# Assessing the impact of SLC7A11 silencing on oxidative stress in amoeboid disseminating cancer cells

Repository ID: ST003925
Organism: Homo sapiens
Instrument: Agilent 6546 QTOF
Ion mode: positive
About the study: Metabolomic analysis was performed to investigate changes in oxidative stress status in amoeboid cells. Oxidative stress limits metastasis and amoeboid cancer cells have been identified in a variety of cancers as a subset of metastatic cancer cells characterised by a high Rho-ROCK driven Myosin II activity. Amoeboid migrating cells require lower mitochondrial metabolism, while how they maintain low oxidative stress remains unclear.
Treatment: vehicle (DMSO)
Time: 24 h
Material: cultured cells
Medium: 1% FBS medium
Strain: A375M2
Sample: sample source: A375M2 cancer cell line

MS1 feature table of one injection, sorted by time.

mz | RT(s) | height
141.101 | 616 | 1.5e4
110.974 | 616 | 1.3e4
325.122 | 616 | 1.3e4
509.004 | 616 | 1.2e4
341.099 | 616 | 1.2e4
727.196 | 616 | 9.4e3
141.065 | 616 | 8.5e3
455.079 | 616 | 8.0e3
573.216 | 616 | 7.3e3
749.176 | 616 | 7.0e3
114.054 | 616 | 6.9e3
317.085 | 616 | 6.7e3
841.010 | 616 | 6.0e3
425.051 | 616 | 5.8e3
917.543 | 616 | 5.8e3
477.060 | 616 | 5.6e3
791.246 | 616 | 5.4e3
793.145 | 616 | 5.3e3
457.069 | 616 | 5.2e3
684.965 | 616 | 5.1e3
1120.893 | 616 | 5.1e3
917.099 | 616 | 5.1e3
249.089 | 616 | 4.9e3
917.462 | 616 | 4.9e3
173.106 | 617 | 2.3e4
515.020 | 617 | 9.9e3
699.401 | 617 | 8.4e3
690.980 | 617 | 5.3e3
499.052 | 617 | 5.3e3
521.037 | 617 | 5.0e3
242.915 | 618 | 9.8e3
566.841 | 618 | 8.1e3
102.925 | 619 | 3.2e4
126.935 | 619 | 1.1e4
202.923 | 619 | 9.2e3
374.902 | 619 | 8.4e3
751.372 | 619 | 8.1e3
841.002 | 619 | 6.1e3
372.868 | 619 | 5.6e3
433.136 | 619 | 5.1e3
174.876 | 619 | 5.0e3
158.080 | 620 | 1.9e4
298.868 | 620 | 1.9e4
198.939 | 620 | 1.7e4
226.054 | 620 | 1.1e4
258.880 | 620 | 1.0e4
218.888 | 620 | 9.7e3
140.949 | 620 | 9.3e3
340.175 | 620 | 9.3e3
223.092 | 620 | 8.9e3
282.891 | 620 | 8.3e3
652.405 | 620 | 6.9e3
357.211 | 620 | 6.5e3
264.897 | 620 | 5.8e3
1134.785 | 620 | 5.2e3
627.314 | 620 | 5.1e3
428.826 | 621 | 2.2e4
130.085 | 621 | 2.0e4
412.859 | 621 | 1.9e4
434.841 | 621 | 1.3e4
269.111 | 621 | 1.1e4
304.884 | 621 | 1.0e4
450.807 | 621 | 9.1e3
456.823 | 621 | 8.6e3
673.335 | 621 | 7.9e3
326.867 | 621 | 6.9e3
320.850 | 621 | 6.6e3
491.295 | 621 | 6.6e3
371.989 | 621 | 6.5e3
102.942 | 621 | 6.1e3
472.788 | 621 | 5.4e3
116.940 | 622 | 2.9e4
242.031 | 622 | 1.6e4
136.930 | 622 | 8.9e3
1065.731 | 622 | 8.9e3
453.339 | 622 | 7.9e3
604.785 | 622 | 5.1e3
158.968 | 622 | 5.0e3
1065.530 | 623 | 1.2e4
1065.462 | 623 | 1.0e4
1141.712 | 623 | 9.9e3
999.124 | 623 | 8.5e3
1065.798 | 623 | 8.0e3
999.186 | 623 | 7.3e3
252.863 | 623 | 7.3e3
118.946 | 623 | 6.8e3
998.872 | 623 | 6.2e3
1141.493 | 623 | 6.0e3
1141.420 | 623 | 5.7e3
1143.426 | 623 | 5.2e3
230.888 | 623 | 4.8e3
1141.637 | 624 | 1.4e4
1065.598 | 624 | 1.2e4
1065.659 | 624 | 1.1e4
1141.569 | 624 | 1.1e4
1006.752 | 624 | 9.8e3
998.996 | 624 | 9.6e3
1162.993 | 624 | 8.8e3
1085.659 | 624 | 7.9e3
998.934 | 624 | 6.8e3
1065.865 | 624 | 6.5e3
1065.411 | 624 | 6.2e3
1154.278 | 624 | 5.2e3
1077.260 | 624 | 5.2e3
1257.294 | 624 | 5.1e3
1229.303 | 624 | 5.1e3
1154.133 | 624 | 5.0e3
1067.197 | 624 | 4.8e3
460.251 | 625 | 2.0e4
1150.428 | 625 | 1.3e4
392.145 | 625 | 1.2e4
1065.668 | 625 | 1.0e4
1007.001 | 625 | 1.0e4
999.058 | 625 | 9.6e3
1239.070 | 625 | 8.8e3
1141.781 | 625 | 8.2e3
1085.531 | 625 | 8.2e3
1075.458 | 625 | 7.4e3
1141.854 | 625 | 7.1e3
1085.671 | 625 | 6.6e3
1085.723 | 625 | 6.2e3
1152.284 | 625 | 6.0e3
1152.136 | 625 | 5.7e3
1163.141 | 625 | 5.7e3
1075.332 | 625 | 5.5e3
1153.713 | 625 | 5.2e3
394.850 | 625 | 5.2e3
1159.713 | 625 | 5.1e3
1163.627 | 625 | 5.0e3
1239.244 | 625 | 5.0e3
1150.496 | 626 | 1.7e4
1073.866 | 626 | 1.6e4
603.335 | 626 | 1.6e4
1073.732 | 626 | 1.4e4
1150.710 | 626 | 1.3e4
1150.569 | 626 | 1.3e4
1006.938 | 626 | 1.2e4
1007.059 | 626 | 9.9e3
1150.350 | 626 | 9.7e3
1006.817 | 626 | 9.6e3
1073.670 | 626 | 8.2e3
1140.634 | 626 | 7.9e3
1065.394 | 626 | 7.9e3
570.819 | 626 | 7.6e3
1007.072 | 626 | 7.4e3
1238.986 | 626 | 7.1e3
947.649 | 626 | 6.7e3
940.299 | 626 | 6.6e3
1238.839 | 626 | 6.5e3
1159.785 | 626 | 6.3e3
1075.260 | 626 | 6.2e3
947.703 | 626 | 6.2e3
1073.595 | 626 | 6.2e3
1077.326 | 626 | 5.9e3
1163.071 | 626 | 5.8e3
1163.347 | 626 | 5.6e3
1152.211 | 626 | 5.6e3
1017.997 | 626 | 5.4e3
1152.065 | 626 | 5.2e3
1229.221 | 626 | 5.2e3
1006.621 | 626 | 5.1e3
1075.598 | 626 | 5.1e3
947.885 | 626 | 5.0e3
1029.059 | 626 | 5.0e3
1141.432 | 626 | 4.8e3
362.188 | 627 | 3.2e4
567.359 | 627 | 3.1e4
1073.799 | 627 | 1.5e4
1074.133 | 627 | 1.4e4
1074.202 | 627 | 1.1e4
1006.811 | 627 | 1.1e4
1085.594 | 627 | 8.2e3
1150.359 | 627 | 8.1e3
1150.924 | 627 | 7.8e3
1150.282 | 627 | 6.9e3
1239.148 | 627 | 6.9e3
1239.080 | 627 | 6.7e3
1075.395 | 627 | 6.5e3
1014.813 | 627 | 6.0e3
1073.659 | 627 | 5.9e3
1163.207 | 627 | 5.9e3
947.826 | 627 | 5.7e3
947.586 | 627 | 5.5e3
1161.138 | 627 | 5.2e3
1087.066 | 627 | 5.0e3
1248.531 | 627 | 4.8e3
1150.299 | 627 | 4.8e3
1006.689 | 628 | 8.3e3
947.765 | 628 | 7.5e3
1239.225 | 628 | 7.3e3
1075.412 | 628 | 6.5e3
1065.330 | 628 | 6.4e3
1150.937 | 628 | 6.0e3
295.112 | 628 | 5.9e3
1164.778 | 628 | 5.9e3
1085.734 | 628 | 5.7e3
1082.599 | 628 | 5.5e3
1163.128 | 628 | 5.2e3
1008.189 | 628 | 5.0e3
1082.071 | 628 | 4.9e3
